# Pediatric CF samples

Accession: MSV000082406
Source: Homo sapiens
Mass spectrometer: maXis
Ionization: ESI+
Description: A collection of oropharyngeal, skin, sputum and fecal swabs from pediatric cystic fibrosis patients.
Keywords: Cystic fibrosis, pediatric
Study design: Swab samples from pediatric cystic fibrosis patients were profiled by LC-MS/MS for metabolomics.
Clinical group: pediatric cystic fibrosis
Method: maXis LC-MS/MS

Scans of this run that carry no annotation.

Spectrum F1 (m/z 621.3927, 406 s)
> 495.2539 0.219
> 451.2260 0.197
> 407.2065 0.182
> 337.0973 0.189
> 291.2286 0.646
> 283.1700 0.265
> 273.2163 0.141
> 247.2034 0.505
> 221.1366 0.364
> 210.1154 0.162
> 201.1096 0.295
> 177.1093 0.992
> 165.0883 0.286
> 155.0948 0.147
> 134.0849 0.196
> 133.0820 1.000
> 121.0599 0.246
> 89.0548 0.370

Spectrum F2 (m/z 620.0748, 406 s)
> 601.3188 0.180
> 407.2025 0.222
> 401.2173 0.179
> 337.1042 0.139
> 292.2334 0.169
> 291.2291 0.496
> 283.1704 0.217
> 247.2022 0.534
> 221.1362 0.155
> 209.1158 0.152
> 201.1093 0.203
> 177.1080 0.819
> 165.0886 0.173
> 134.0843 0.153
> 133.0829 1.000
> 131.0661 0.247
> 121.0590 0.146
> 89.0545 0.154

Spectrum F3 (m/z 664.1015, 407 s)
> 451.2269 0.109
> 407.2087 0.092
> 352.1250 0.093
> 351.1176 0.489
> 348.1620 0.086
> 347.1585 0.451
> 338.1057 0.135
> 337.1025 1.000
> 291.2301 0.286
> 283.1718 0.102
> 247.2019 0.108
> 221.1329 0.115
> 188.0994 0.080
> 177.1090 0.300
> 175.0945 0.119
> 133.0818 0.453
> 121.0609 0.064
> 89.0567 0.083

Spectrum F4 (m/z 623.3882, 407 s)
> 495.2531 0.187
> 451.2286 0.169
> 407.1999 0.212
> 338.1057 0.222
> 337.1015 0.933
> 292.2319 0.166
> 291.2285 0.694
> 283.1727 0.275
> 247.2012 0.438
> 221.1347 0.239
> 210.1148 0.177
> 188.0999 0.204
> 177.1094 0.873
> 175.0945 0.222
> 166.0870 0.306
> 165.0873 0.185
> 133.0821 1.000
> 89.0544 0.254

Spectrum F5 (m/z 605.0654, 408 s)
> 495.2568 0.160
> 451.2289 0.173
> 407.2034 0.166
> 365.1334 0.177
> 309.1872 0.156
> 291.2294 0.623
> 265.1636 0.175
> 247.2017 0.437
> 221.1364 0.243
> 177.1086 0.761
> 175.0927 0.143
> 166.0855 0.150
> 165.0882 0.181
> 133.0816 1.000
> 131.0675 0.156
> 121.0588 0.140
> 89.0548 0.234
> 87.0392 0.141

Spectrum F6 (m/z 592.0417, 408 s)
> 495.2539 0.190
> 451.2272 0.313
> 407.2038 0.224
> 308.0941 0.136
> 307.0921 0.750
> 292.2319 0.166
> 291.2290 0.837
> 283.1721 0.209
> 247.2034 0.505
> 221.1355 0.354
> 210.1123 0.143
> 188.1000 0.246
> 177.1085 0.799
> 166.0891 0.135
> 165.0878 0.210
> 133.0821 1.000
> 121.0606 0.199
> 89.0559 0.285

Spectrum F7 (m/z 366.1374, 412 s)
> 366.1369 1.000
> 319.2172 0.198
> 257.1218 0.266
> 245.1566 0.173
> 238.0406 0.179
> 228.2080 0.269
> 203.0706 0.231
> 200.9976 0.181
> 193.1313 0.242
> 192.9383 0.217
> 181.0020 0.222
> 179.0032 0.179
> 163.1092 0.231
> 163.0701 0.203
> 141.0661 0.264
> 106.0210 0.283
> 105.0293 0.904
> 97.0646 0.291

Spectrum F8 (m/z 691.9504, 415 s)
> 691.9467 0.132
> 365.1379 0.183
> 353.2126 0.111
> 335.2542 0.272
> 292.2325 0.154
> 291.2281 0.747
> 283.1712 0.141
> 265.1615 0.150
> 247.2026 0.396
> 221.1347 0.361
> 219.1214 0.110
> 209.1152 0.123
> 177.1089 0.819
> 175.0924 0.262
> 165.0878 0.200
> 133.0815 1.000
> 131.0662 0.152
> 89.0541 0.250

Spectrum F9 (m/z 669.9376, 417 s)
> 636.3760 0.120
> 353.2165 0.111
> 335.2546 0.166
> 309.1880 0.121
> 292.2291 0.184
> 291.2301 0.717
> 283.1731 0.176
> 265.1599 0.113
> 248.2039 0.116
> 247.2026 0.476
> 221.1365 0.298
> 199.1207 0.118
> 177.1085 0.905
> 175.0941 0.215
> 165.0863 0.226
> 133.0813 1.000
> 131.0655 0.185
> 89.0541 0.224

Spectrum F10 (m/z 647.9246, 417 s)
> 365.1341 0.087
> 337.1019 1.000
> 335.2545 0.217
> 309.1878 0.084
> 292.2336 0.168
> 291.2282 0.647
> 283.1678 0.096
> 273.2182 0.155
> 247.2020 0.375
> 221.1364 0.218
> 209.1122 0.103
> 177.1080 0.555
> 175.0942 0.131
> 165.0891 0.168
> 133.0820 0.756
> 131.0667 0.109
> 121.0593 0.127
> 89.0545 0.144

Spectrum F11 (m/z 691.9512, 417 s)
> 658.8874 0.133
> 658.3839 0.212
> 365.1391 0.139
> 335.2546 0.166
> 317.2447 0.177
> 292.2314 0.167
> 291.2284 0.670
> 283.1701 0.136
> 247.2029 0.287
> 221.1359 0.278
> 209.1142 0.131
> 177.1089 0.776
> 175.0961 0.198
> 165.0867 0.125
> 133.0814 1.000
> 131.0677 0.193
> 121.0620 0.155
> 89.0539 0.224

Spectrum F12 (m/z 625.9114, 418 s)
> 292.2328 0.123
> 291.2298 0.618
> 273.2188 0.137
> 265.1610 0.096
> 248.2079 0.102
> 247.2026 0.434
> 221.1357 0.211
> 219.1201 0.128
> 209.1135 0.114
> 177.1092 0.476
> 175.0934 0.185
> 166.0914 0.095
> 165.0865 0.233
> 133.0820 1.000
> 131.0657 0.143
> 121.0600 0.102
> 117.0871 0.094
> 89.0553 0.096

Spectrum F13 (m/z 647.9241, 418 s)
> 614.8561 0.103
> 614.3568 0.127
> 338.1043 0.089
> 337.1026 1.000
> 292.2333 0.149
> 291.2278 0.697
> 283.1749 0.102
> 247.2015 0.349
> 221.1337 0.199
> 209.1118 0.099
> 178.1109 0.083
> 177.1077 0.527
> 175.0936 0.168
> 165.0893 0.169
> 133.0820 0.675
> 131.0661 0.123
> 121.0594 0.134
> 89.0552 0.152

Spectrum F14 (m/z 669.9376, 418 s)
> 647.3594 0.175
> 636.8746 0.143
> 636.3761 0.277
> 353.2133 0.146
> 335.2529 0.160
> 309.1915 0.148
> 291.2285 0.582
> 273.2155 0.112
> 247.2036 0.380
> 221.1361 0.141
> 211.1309 0.119
> 209.1154 0.131
> 177.1086 0.485
> 175.0922 0.178
> 165.0887 0.293
> 133.0821 1.000
> 131.0653 0.208
> 89.0553 0.257

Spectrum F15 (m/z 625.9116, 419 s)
> 592.3446 0.406
> 451.2263 0.163
> 335.2564 0.119
> 309.1937 0.103
> 291.2280 0.644
> 274.2179 0.091
> 261.2165 0.094
> 248.2069 0.093
> 247.2030 0.406
> 239.1434 0.112
> 221.1356 0.171
> 209.1150 0.148
> 177.1075 0.660
> 166.0847 0.101
> 165.0872 0.243
> 133.0828 1.000
> 121.0613 0.121
> 89.0554 0.294

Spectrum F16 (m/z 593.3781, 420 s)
> 593.3738 0.209
> 451.2294 0.205
> 407.2004 0.187
> 335.2578 0.151
> 292.2328 0.204
> 291.2299 0.951
> 283.1741 0.194
> 248.2053 0.156
> 247.2017 0.727
> 221.1361 0.191
> 209.1129 0.241
> 188.0998 0.171
> 177.1086 0.688
> 175.0936 0.171
> 165.0874 0.315
> 133.0818 1.000
> 121.0614 0.180
> 89.0540 0.198

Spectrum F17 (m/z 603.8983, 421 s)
> 570.3318 0.125
> 366.1376 0.254
> 365.1330 1.000
> 341.3018 0.113
> 337.1030 0.052
> 292.2332 0.061
> 291.2291 0.247
> 261.1084 0.242
> 247.2047 0.158
> 221.1334 0.103
> 209.1136 0.058
> 193.1219 0.054
> 177.1077 0.201
> 175.0925 0.062
> 165.0874 0.060
> 149.0940 0.082
> 133.0821 0.343
> 89.0545 0.097

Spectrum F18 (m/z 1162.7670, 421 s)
> 1162.7659 1.000
> 1145.7429 0.158
> 529.3195 0.071
> 397.2447 0.067
> 365.1321 0.150
> 353.2134 0.073
> 335.2521 0.082
> 292.2368 0.073
> 291.2289 0.182
> 247.2118 0.059
> 239.1450 0.077
> 221.1373 0.103
> 211.1271 0.062
> 178.1082 0.086
> 177.1084 0.180
> 175.0965 0.134
> 133.0829 0.320
> 131.0674 0.069

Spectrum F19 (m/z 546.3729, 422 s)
> 451.2268 0.116
> 407.2008 0.135
> 351.1436 0.195
> 291.2302 0.627
> 283.1722 0.105
> 247.2040 0.571
> 221.1362 0.302
> 209.1136 0.232
> 177.1088 0.526
> 175.0914 0.106
> 165.0882 0.188
> 163.0721 0.636
> 149.0560 0.358
> 147.0759 0.106
> 133.0825 1.000
> 131.0659 0.128
> 121.0609 0.395
> 89.0549 0.174

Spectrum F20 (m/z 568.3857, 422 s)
> 495.2512 0.094
> 451.2297 0.118
> 407.2019 0.107
> 341.0982 0.100
> 292.2332 0.118
> 291.2295 0.507
> 283.1712 0.116
> 247.2037 0.364
> 221.1362 0.106
> 209.1131 0.154
> 193.0839 0.334
> 177.1093 0.500
> 165.0886 0.234
> 149.0931 0.091
> 149.0559 1.000
> 133.0819 0.753
> 121.0609 0.162
> 89.0550 0.143

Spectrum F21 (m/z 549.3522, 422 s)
> 451.2250 0.126
> 407.2063 0.096
> 351.1423 0.195
> 291.2302 0.275
> 283.1748 0.117
> 247.2034 0.198
> 221.1368 0.157
> 193.0834 0.191
> 177.1082 0.216
> 165.0875 0.240
> 163.0714 0.477
> 150.0598 0.156
> 149.0560 1.000
> 147.0760 0.116
> 133.0815 0.584
> 121.0609 0.224
> 105.0291 0.115
> 89.0549 0.245

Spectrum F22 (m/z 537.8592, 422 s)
> 519.1077 0.280
> 507.1338 0.341
> 505.1401 0.385
> 503.1360 0.369
> 370.1108 0.473
> 364.1236 1.000
> 363.1301 0.951
> 362.1241 0.238
> 291.2278 0.729
> 247.2030 0.674
> 177.1102 0.652
> 165.0880 0.624
> 164.0747 0.347
> 163.0714 0.683
> 133.0823 0.819
> 121.0589 0.358
> 105.0289 0.591
> 89.0562 0.349

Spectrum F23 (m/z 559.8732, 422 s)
> 543.4813 0.148
> 407.2032 0.189
> 386.0994 0.552
> 296.0818 0.137
> 292.2370 0.157
> 291.2284 0.517
> 265.1642 0.164
> 248.2084 0.180
> 247.2012 0.592
> 221.1362 0.168
> 209.1167 0.179
> 177.1102 0.347
> 165.0858 0.235
> 163.0735 0.188
> 155.0960 0.203
> 133.0822 1.000
> 89.0570 0.250
> 85.0983 0.147

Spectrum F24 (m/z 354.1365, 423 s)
> 345.0975 0.020
> 343.1011 0.042
> 341.0865 0.021
> 325.0889 0.039
> 303.0692 0.054
> 285.0571 0.031
> 240.0750 0.022
> 239.0724 0.061
> 200.0450 0.029
> 199.0448 0.109
> 164.0755 0.039
> 163.0719 0.464
> 145.0582 0.030
> 106.0351 0.062
> 105.0290 1.000

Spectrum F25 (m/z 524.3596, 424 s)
> 490.1582 0.038
> 489.1591 0.203
> 488.1615 0.389
> 487.1591 1.000
> 384.1362 0.032
> 383.1327 0.091
> 355.1383 0.242
> 354.1368 0.729
> 294.1236 0.025
> 293.1166 0.148
> 291.2307 0.041
> 247.2050 0.027
> 177.1109 0.032
> 164.0756 0.080
> 163.0720 0.646
> 133.0811 0.054
> 121.0634 0.025
> 105.0294 0.306

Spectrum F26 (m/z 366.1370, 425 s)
> 366.1359 0.597
> 324.0273 0.035
> 294.3126 0.033
> 244.0975 0.039
> 243.0986 0.261
> 236.9944 0.038
> 219.0246 0.035
> 215.0260 0.050
> 201.0052 0.042
> 164.9833 0.053
> 163.9855 0.045
> 163.0709 0.241
> 133.0979 0.045
> 119.0816 0.036
> 109.0570 0.041
> 106.0313 0.270
> 105.0287 1.000

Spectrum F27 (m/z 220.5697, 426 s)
> 217.0134 0.049
> 216.0197 0.056
> 215.0199 0.912
> 202.0130 0.150
> 199.0050 0.043
> 198.0149 0.052
> 197.1275 0.046
> 197.0073 0.347
> 184.0003 0.040
> 180.0015 0.064
> 178.9976 0.345
> 175.0033 0.076
> 165.9915 0.130
> 163.0701 0.055
> 160.9854 0.165
> 106.0331 0.209
> 105.0283 1.000
> 77.0351 0.040

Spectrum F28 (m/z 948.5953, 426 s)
> 948.5915 1.000
> 946.6541 0.051
> 944.6445 0.165
> 651.3107 0.081
> 646.7719 0.040
> 645.7825 0.040
> 607.7977 0.039
> 588.4542 0.041
> 466.7293 0.039
> 427.3554 0.049
> 388.7529 0.042
> 366.1315 0.045
> 365.1324 0.153
> 353.2239 0.050
> 341.3070 0.046
> 177.1077 0.094
> 133.0831 0.062
> 117.0855 0.042

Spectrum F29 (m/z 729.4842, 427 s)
> 727.4556 0.541
> 721.4703 0.240
> 453.2450 0.153
> 389.2582 0.268
> 388.3009 0.219
> 384.3047 0.196
> 384.1112 0.283
> 383.1054 0.302
> 382.1306 0.142
> 365.1387 0.327
> 354.2254 0.152
> 305.2433 0.374
> 283.1703 0.162
> 184.0727 0.134
> 177.1080 0.409
> 175.0892 0.375
> 144.0709 0.135
> 133.0813 1.000

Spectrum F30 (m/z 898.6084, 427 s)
> 898.6135 1.000
> 882.5928 0.147
> 881.5829 0.156
> 335.2536 0.268
> 292.2318 0.162
> 291.2308 0.513
> 273.2214 0.098
> 255.1556 0.099
> 247.2049 0.185
> 221.1357 0.099
> 219.1185 0.107
> 177.1077 0.436
> 175.0935 0.123
> 163.0722 0.108
> 133.0828 0.449
> 131.0665 0.093
> 89.0563 0.167
> 87.0382 0.127

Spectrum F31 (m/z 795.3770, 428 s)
> 795.3754 1.000
> 793.5203 0.041
> 775.4120 0.023
> 774.4106 0.026
> 574.3022 0.025
> 553.1326 0.029
> 453.7000 0.023
> 452.3089 0.061
> 452.1737 0.027
> 401.1906 0.026
> 365.1323 0.057
> 330.1591 0.020
> 305.2418 0.024
> 291.2301 0.022
> 177.1095 0.053
> 163.0734 0.028
> 133.0806 0.045
> 89.0548 0.021

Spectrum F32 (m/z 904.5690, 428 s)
> 904.5675 1.000
> 900.5996 0.059
> 722.2811 0.034
> 715.1628 0.035
> 602.2632 0.045
> 581.2813 0.040
> 536.2183 0.032
> 534.7499 0.036
> 502.7455 0.036
> 385.1490 0.041
> 365.1344 0.154
> 313.1814 0.035
> 227.1261 0.036
> 221.1123 0.035
> 219.1449 0.042
> 177.1098 0.038
> 133.0852 0.057
> 115.0714 0.067

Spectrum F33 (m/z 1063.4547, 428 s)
> 1063.4625 0.026
> 1061.7046 0.044
> 1061.4788 0.028
> 1060.6982 0.042
> 1059.6957 0.034
> 742.3306 0.024
> 741.3217 0.047
> 740.3162 0.170
> 740.2407 0.024
> 739.3148 0.447
> 725.3152 0.029
> 724.3028 0.068
> 723.3077 0.131
> 722.3100 0.462
> 721.3062 1.000
> 721.2330 0.030
> 365.1317 0.059
> 345.1500 0.030

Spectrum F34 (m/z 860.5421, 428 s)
> 860.5414 1.000
> 857.5715 0.029
> 857.5173 0.044
> 719.3819 0.027
> 636.3221 0.028
> 603.5316 0.029
> 538.3704 0.027
> 534.3082 0.030
> 529.3140 0.025
> 518.0333 0.030
> 517.6941 0.026
> 497.0779 0.026
> 464.7238 0.027
> 366.1391 0.026
> 365.1270 0.084
> 297.1144 0.031
> 280.1638 0.027
> 212.9943 0.025

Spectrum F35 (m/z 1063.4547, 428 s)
> 1061.7030 0.059
> 1060.7241 0.046
> 1059.7177 0.055
> 742.3243 0.022
> 741.3329 0.054
> 740.3179 0.220
> 739.3171 0.431
> 725.3203 0.025
> 724.3178 0.027
> 723.3035 0.111
> 722.3097 0.405
> 721.4072 0.047
> 721.3073 1.000
> 719.3384 0.021
> 618.2888 0.020
> 366.1357 0.050
> 365.1328 0.157

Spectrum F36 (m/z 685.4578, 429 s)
> 683.4327 1.000
> 683.3296 0.202
> 365.1305 0.267
> 362.1282 0.217
> 344.3155 0.350
> 341.2713 0.189
> 331.2589 0.153
> 305.2403 0.327
> 301.1111 0.176
> 279.1530 0.176
> 261.2164 0.146
> 243.1466 0.201
> 221.1345 0.468
> 209.1087 0.153
> 177.1060 0.430
> 166.0883 0.145
> 163.0749 0.171
> 133.0833 0.760

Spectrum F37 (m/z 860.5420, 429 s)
> 860.5380 1.000
> 857.5606 0.041
> 620.7441 0.042
> 593.8465 0.041
> 517.3801 0.093
> 517.2947 0.087
> 516.3009 0.060
> 429.2202 0.059
> 366.1377 0.061
> 365.1354 0.114
> 336.1819 0.052
> 294.2523 0.043
> 221.1373 0.060
> 219.1196 0.059
> 177.1006 0.070
> 163.0696 0.044
> 133.0796 0.075
> 89.0543 0.045

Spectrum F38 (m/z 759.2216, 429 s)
> 757.4548 0.067
> 756.9578 0.085
> 756.4620 0.072
> 438.0893 0.072
> 437.0842 0.345
> 436.0901 0.153
> 435.0873 1.000
> 419.0719 0.096
> 418.0783 0.075
> 417.2555 0.090
> 417.2258 0.125
> 417.0772 0.114
> 413.1312 0.062
> 399.1056 0.172
> 381.1026 0.067
> 241.2103 0.061
> 184.0706 0.580
> 163.0709 0.067

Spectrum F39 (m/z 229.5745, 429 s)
> 218.0249 0.040
> 216.0266 0.042
> 215.0201 1.000
> 211.0232 0.031
> 210.0819 0.022
> 202.0116 0.026
> 197.9877 0.023
> 197.0092 0.200
> 178.9985 0.182
> 163.0771 0.021
> 161.9897 0.021
> 160.9887 0.114
> 149.0546 0.026
> 148.9930 0.027
> 148.0863 0.054
> 116.0242 0.025
> 112.9871 0.036
> 105.0295 0.435

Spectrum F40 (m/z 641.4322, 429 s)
> 639.3938 0.423
> 632.9304 0.133
> 627.4702 0.153
> 383.2482 0.112
> 366.1361 0.221
> 365.1347 1.000
> 305.2466 0.204
> 301.2098 0.114
> 283.1685 0.250
> 261.2184 0.275
> 221.1372 0.224
> 188.1005 0.111
> 177.1093 0.444
> 166.0856 0.119
> 165.0855 0.167
> 163.0726 0.482
> 133.0835 0.553
> 89.0557 0.116

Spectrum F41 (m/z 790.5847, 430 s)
> 790.5809 1.000
> 788.5729 0.121
> 788.4548 0.174
> 787.4695 0.463
> 773.5552 0.177
> 773.3910 0.225
> 452.3116 0.214
> 446.2449 0.113
> 445.2296 0.515
> 365.1357 0.258
> 353.2188 0.144
> 283.1742 0.113
> 221.1374 0.274
> 177.1072 0.462
> 175.0901 0.113
> 173.0774 0.160
> 133.0812 0.905
> 89.0537 0.185

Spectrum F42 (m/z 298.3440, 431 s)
> 298.3445 1.000
> 296.2306 0.070
> 202.0062 0.083
> 189.0923 0.099
> 187.2177 0.072
> 186.2177 0.545
> 181.0265 0.153
> 159.1893 0.090
> 158.1870 0.403
> 137.0302 0.089
> 123.0415 0.073
> 105.0645 0.119
> 105.0310 0.084
> 105.0166 0.074
> 95.0774 0.081
> 91.0634 0.085
> 81.0801 0.087
> 77.0407 0.109

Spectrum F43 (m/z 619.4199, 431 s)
> 619.4273 0.198
> 617.4176 0.408
> 617.3667 0.101
> 365.1307 1.000
> 332.2626 0.072
> 322.2413 0.074
> 321.2365 0.443
> 261.2134 0.114
> 209.1168 0.079
> 193.1214 0.063
> 188.0970 0.066
> 177.1084 0.156
> 165.0902 0.061
> 163.0680 0.081
> 155.0934 0.067
> 134.0835 0.072
> 133.0818 0.311
> 131.0659 0.071

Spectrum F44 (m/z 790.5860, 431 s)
> 790.5920 1.000
> 788.4557 0.368
> 787.4614 0.478
> 773.5565 0.370
> 773.4111 0.182
> 445.2315 0.507
> 365.1407 0.249
> 315.2899 0.235
> 309.1893 0.243
> 271.2647 0.172
> 227.2311 0.147
> 221.1344 0.239
> 201.1091 0.146
> 177.1084 0.526
> 134.0877 0.171
> 133.0815 0.969
> 117.0852 0.154
> 89.0595 0.151

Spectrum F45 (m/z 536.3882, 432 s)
> 507.2694 0.186
> 504.1328 0.176
> 503.1252 0.252
> 400.1045 0.154
> 365.1417 0.126
> 363.1331 0.175
> 362.1244 0.914
> 341.2029 0.124
> 309.1885 0.188
> 301.1087 0.246
> 239.1435 0.113
> 221.1346 0.306
> 177.1055 0.355
> 163.0746 0.237
> 133.0830 1.000
> 113.1239 0.172
> 105.0299 0.171
> 89.0549 0.209

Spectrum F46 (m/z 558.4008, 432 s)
> 543.4735 0.299
> 539.4096 0.310
> 525.4599 0.122
> 431.3791 0.168
> 419.3875 0.208
> 417.3715 0.119
> 365.1486 0.135
> 353.2140 0.150
> 307.2655 0.204
> 305.2538 0.135
> 293.2408 0.146
> 283.1714 0.158
> 221.1318 0.203
> 183.2048 0.216
> 177.1096 1.000
> 133.0822 0.793
> 95.0829 0.121
> 89.0548 0.274

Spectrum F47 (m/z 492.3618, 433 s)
> 489.3151 0.154
> 395.2228 0.178
> 365.1333 0.255
> 353.2186 0.141
> 333.1837 0.233
> 265.1695 0.166
> 233.1752 0.120
> 222.1353 0.114
> 221.1321 0.249
> 177.1084 0.816
> 175.0977 0.191
> 144.0727 0.232
> 134.0831 0.188
> 133.0823 1.000
> 131.0658 0.153
> 107.0660 0.180
> 89.0565 0.265
> 87.0396 0.206

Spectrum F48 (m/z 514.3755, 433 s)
> 505.8618 0.071
> 504.1520 0.072
> 503.1329 0.071
> 495.3837 0.255
> 375.1936 0.104
> 365.1326 0.108
> 362.1246 0.126
> 353.2155 0.073
> 327.1995 0.169
> 283.1768 0.095
> 221.1334 0.074
> 219.1198 0.116
> 177.1092 0.508
> 163.0724 0.109
> 133.0827 1.000
> 117.0877 0.078
> 89.0561 0.254
> 85.0968 0.068

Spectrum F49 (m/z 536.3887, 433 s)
> 503.1288 0.243
> 451.2340 0.131
> 419.2116 0.140
> 362.1277 0.187
> 327.1974 0.132
> 315.2879 0.209
> 301.1100 0.179
> 289.1598 0.158
> 221.1326 0.385
> 195.1103 0.132
> 183.2060 0.287
> 179.1075 0.132
> 177.1095 1.000
> 163.0716 0.332
> 133.0819 0.703
> 124.0763 0.130
> 89.0553 0.170
> 85.0960 0.138

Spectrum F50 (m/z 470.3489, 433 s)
> 452.3748 0.104
> 417.2917 0.086
> 411.1203 0.107
> 327.2063 0.101
> 283.1667 0.137
> 274.1730 0.073
> 243.1387 0.082
> 221.1359 0.211
> 181.1290 0.065
> 178.1130 0.084
> 177.1075 0.285
> 163.0686 0.137
> 149.1285 0.064
> 147.0810 0.067
> 141.0575 0.067
> 133.0822 1.000
> 124.0762 0.080
> 89.0574 0.067

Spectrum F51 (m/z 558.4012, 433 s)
> 556.4424 0.254
> 549.8780 0.192
> 543.4698 0.382
> 539.4218 0.266
> 463.3821 0.236
> 449.3634 0.341
> 371.2322 0.331
> 327.2046 0.188
> 261.1096 0.217
> 221.1342 0.478
> 193.0813 0.219
> 188.0981 0.265
> 177.1098 0.784
> 163.0751 0.647
> 161.1089 0.212
> 149.0565 0.306
> 133.0836 1.000
> 89.0536 0.410

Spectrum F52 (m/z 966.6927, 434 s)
> 966.6898 1.000
> 950.6697 0.117
> 949.6703 0.177
> 550.2879 0.065
> 450.7432 0.062
> 353.2198 0.067
> 291.2158 0.070
> 239.1440 0.088
> 233.1699 0.091
> 221.1345 0.196
> 184.2069 0.099
> 177.1111 0.234
> 163.0719 0.064
> 133.1071 0.082
> 133.0820 0.547
> 117.0873 0.116
> 89.0551 0.132
> 87.0385 0.065

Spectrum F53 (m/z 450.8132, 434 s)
> 448.2931 0.158
> 434.1941 0.125
> 433.1922 0.207
> 397.1698 0.177
> 359.1789 0.125
> 284.0914 0.194
> 283.0917 1.000
> 280.2910 0.213
> 241.2118 0.479
> 239.1023 0.509
> 239.0656 0.481
> 177.1096 0.354
> 151.0714 0.266
> 149.0556 0.330
> 133.0824 0.482
> 118.0910 0.137
> 113.1252 0.159
> 89.0540 0.150

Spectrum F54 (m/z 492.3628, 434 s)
> 490.3106 0.115
> 489.3461 0.092
> 476.3263 0.092
> 415.1246 0.100
> 384.2314 0.114
> 315.2941 0.110
> 283.1841 0.122
> 241.2156 0.096
> 239.1430 0.162
> 221.1304 0.123
> 202.1253 0.106
> 178.1113 0.150
> 177.1084 0.579
> 155.0951 0.160
> 133.0816 1.000
> 131.0653 0.101
> 104.1011 0.099
> 89.0551 0.371

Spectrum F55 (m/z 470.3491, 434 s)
> 451.1821 0.190
> 412.1316 0.194
> 411.1241 0.208
> 385.1800 0.200
> 324.1676 0.209
> 309.1932 0.236
> 285.1028 0.249
> 283.1724 0.706
> 265.1626 0.336
> 251.1232 0.292
> 221.1401 0.428
> 195.1217 0.236
> 178.1094 0.362
> 177.1090 0.803
> 144.0708 0.233
> 133.0812 1.000
> 111.1140 0.197
> 89.0534 0.243

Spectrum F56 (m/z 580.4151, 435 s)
> 577.8438 0.130
> 366.1324 0.180
> 365.1287 0.108
> 337.1088 0.129
> 309.1866 0.129
> 283.1714 0.163
> 265.1602 0.156
> 242.2852 0.105
> 239.1460 0.104
> 222.1415 0.110
> 221.1329 0.473
> 177.1076 0.644
> 175.0946 0.111
> 166.0864 0.188
> 163.0693 0.118
> 133.0823 1.000
> 113.1289 0.100
> 89.0531 0.121

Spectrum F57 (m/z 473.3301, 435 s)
> 471.3225 0.139
> 471.2489 0.205
> 471.1386 0.771
> 433.1930 0.139
> 375.2051 0.159
> 333.1866 0.384
> 221.1377 0.393
> 179.0806 0.130
> 177.1099 0.971
> 149.1305 0.150
> 144.0770 0.232
> 133.0822 1.000
> 121.0578 0.168
> 117.0875 0.214
> 108.0829 0.150
> 89.0540 0.534
> 86.0914 0.155
> 80.0477 0.165

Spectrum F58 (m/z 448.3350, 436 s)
> 433.1926 0.420
> 415.1740 0.170
> 377.2169 0.117
> 371.2424 0.116
> 353.2140 0.145
> 283.0905 0.285
> 239.1087 0.188
> 239.0680 0.161
> 221.1326 0.170
> 195.1245 0.152
> 177.1107 0.345
> 169.0462 0.143
> 149.0546 0.336
> 133.0819 1.000
> 131.0635 0.200
> 127.1451 0.220
> 89.0556 0.289
> 87.0386 0.119

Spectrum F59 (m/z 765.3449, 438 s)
> 424.1990 0.090
> 423.1965 0.435
> 367.1401 0.036
> 366.1388 0.207
> 365.1338 1.000

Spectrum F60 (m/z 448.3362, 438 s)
> 433.1956 0.156
> 431.3199 0.146
> 415.1769 0.136
> 283.1722 0.151
> 239.1465 0.147
> 221.1374 0.275
> 199.0896 0.128
> 191.1006 0.146
> 187.1485 0.124
> 183.2139 0.147
> 177.1112 0.710
> 169.0415 0.131
> 163.0712 0.240
> 151.0673 0.191
> 149.0548 0.317
> 133.0831 1.000
> 105.0321 0.209
> 89.0543 0.549

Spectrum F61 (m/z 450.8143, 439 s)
> 341.2103 0.052
> 333.1911 0.050
> 331.1732 0.046
> 331.1479 0.044
> 261.1134 0.063
> 241.2125 0.055
> 221.1329 0.089
> 221.0598 0.097
> 195.0747 0.055
> 193.0842 0.064
> 178.1171 0.067
> 177.1102 0.271
> 150.0548 0.089
> 149.0559 1.000
> 133.0819 0.226
> 106.0308 0.053
> 105.0292 0.177
> 89.0574 0.109

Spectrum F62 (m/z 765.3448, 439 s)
> 623.3600 0.022
> 472.1461 0.021
> 471.1320 0.022
> 425.2117 0.041
> 424.2014 0.132
> 423.1983 0.506
> 367.1328 0.036
> 366.1365 0.270
> 365.1344 1.000
> 337.1031 0.021
> 291.2266 0.032
> 247.3091 0.024
> 183.2091 0.024
> 177.1069 0.028
> 87.0414 0.024

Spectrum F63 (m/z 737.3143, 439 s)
> 425.2120 0.047
> 424.2004 0.139
> 423.1975 1.000
> 421.1629 0.021
> 393.1602 0.028
> 381.1263 0.141
> 365.1300 0.038
> 339.1083 0.024
> 338.1055 0.168
> 337.2039 0.027
> 337.1026 0.954
> 306.2780 0.038
> 261.1078 0.131

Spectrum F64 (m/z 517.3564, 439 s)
> 515.3683 0.851
> 515.1671 0.458
> 419.2223 0.153
> 415.2542 0.132
> 377.2156 0.243
> 333.1825 0.150
> 331.1754 0.140
> 327.2011 0.200
> 289.1551 0.131
> 283.1738 0.304
> 265.1600 0.220
> 239.1463 0.197
> 221.1348 0.675
> 177.1084 0.987
> 166.0846 0.299
> 164.1000 0.136
> 133.0831 1.000
> 89.0561 0.360

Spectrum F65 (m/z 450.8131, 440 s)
> 433.1833 0.076
> 419.2123 0.064
> 413.2857 0.061
> 379.1566 0.061
> 375.1979 0.108
> 327.1284 0.111
> 289.1658 0.062
> 283.0887 0.128
> 241.2151 0.142
> 233.0738 0.083
> 221.1360 0.099
> 177.1072 0.176
> 149.0564 1.000
> 133.0817 0.377
> 117.0867 0.085
> 105.0310 0.108
> 102.0652 0.090
> 89.0545 0.166

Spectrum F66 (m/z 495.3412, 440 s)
> 481.2547 0.115
> 377.2096 0.148
> 334.1841 0.119
> 333.1838 0.172
> 289.1608 0.177
> 283.1734 0.187
> 271.2576 0.101
> 241.2118 0.234
> 239.1477 0.116
> 221.1315 0.122
> 210.1138 0.120
> 188.1011 0.172
> 177.1102 0.660
> 166.0862 0.150
> 134.0843 0.109
> 133.0826 1.000
> 89.0547 0.271
> 87.0385 0.108

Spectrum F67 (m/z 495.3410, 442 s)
> 492.7285 0.101
> 481.2628 0.170
> 419.2227 0.106
> 377.2124 0.100
> 375.1925 0.140
> 333.1901 0.366
> 289.1570 0.127
> 271.2612 0.162
> 241.2136 0.288
> 221.1371 0.274
> 177.1080 0.509
> 166.0855 0.183
> 155.0990 0.095
> 144.0738 0.189
> 134.0875 0.120
> 133.0821 1.000
> 99.1147 0.113
> 89.0552 0.446

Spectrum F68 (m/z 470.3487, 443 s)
> 415.2580 0.090
> 377.2096 0.144
> 333.1837 0.191
> 331.1716 0.078
> 289.1619 0.085
> 283.1717 0.107
> 265.1588 0.126
> 261.1071 0.116
> 221.1354 0.214
> 199.1234 0.068
> 195.1213 0.104
> 177.1089 0.863
> 175.0941 0.084
> 166.0889 0.068
> 149.0553 0.093
> 146.0907 0.063
> 133.0820 1.000
> 89.0547 0.405

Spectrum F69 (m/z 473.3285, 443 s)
> 471.1407 0.209
> 437.2395 0.074
> 419.2235 0.070
> 377.2103 0.077
> 375.1978 0.114
> 373.2160 0.076
> 333.1849 0.159
> 315.2881 0.105
> 289.1567 0.068
> 221.1378 0.138
> 177.1100 0.388
> 173.0769 0.101
> 165.0881 0.076
> 134.0851 0.109
> 133.0819 1.000
> 102.0613 0.069
> 89.0545 0.192
> 85.0962 0.065

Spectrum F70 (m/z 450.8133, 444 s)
> 433.1792 0.088
> 419.2210 0.112
> 413.2885 0.093
> 333.1865 0.293
> 283.1742 0.201
> 265.1599 0.105
> 239.1504 0.090
> 221.1346 0.196
> 188.0968 0.127
> 177.1079 0.786
> 175.0913 0.127
> 173.1275 0.194
> 134.0844 0.095
> 133.0829 1.000
> 117.0858 0.117
> 90.0563 0.121
> 89.0561 0.261
> 87.0407 0.092

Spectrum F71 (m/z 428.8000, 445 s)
> 393.3462 0.106
> 393.2085 0.118
> 371.2446 0.103
> 333.1906 0.241
> 325.3276 0.275
> 324.3257 0.942
> 283.1682 0.169
> 229.1904 0.125
> 221.1326 0.110
> 203.1038 0.142
> 178.1091 0.122
> 177.1089 0.782
> 166.0842 0.160
> 135.0987 0.115
> 134.0832 0.135
> 133.0804 1.000
> 131.0695 0.111
> 89.0542 0.304

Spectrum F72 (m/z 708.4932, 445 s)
> 708.4916 1.000
> 705.5413 0.023
> 366.1347 0.055
> 365.1344 0.281
> 337.1012 0.016

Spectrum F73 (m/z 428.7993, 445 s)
> 411.3635 0.166
> 393.3423 0.183
> 393.2060 0.168
> 377.2318 0.160
> 375.1949 0.232
> 371.2328 0.209
> 333.1879 0.150
> 325.3291 0.194
> 324.3236 1.000
> 289.1759 0.219
> 239.1471 0.234
> 221.1365 0.443
> 205.1162 0.172
> 177.1073 0.820
> 165.0874 0.239
> 133.0829 0.690
> 105.0289 0.171
> 89.0561 0.464

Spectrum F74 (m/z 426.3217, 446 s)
> 424.1841 0.266
> 406.7560 0.123
> 406.2591 0.166
> 377.2155 0.134
> 375.1916 0.132
> 333.1827 0.214
> 324.3195 0.774
> 318.1993 0.238
> 289.1540 0.168
> 239.1424 0.142
> 195.1137 0.142
> 178.1116 0.154
> 177.1064 0.338
> 160.0509 0.111
> 133.0810 1.000
> 123.1152 0.151
> 102.0637 0.118
> 89.0557 0.260
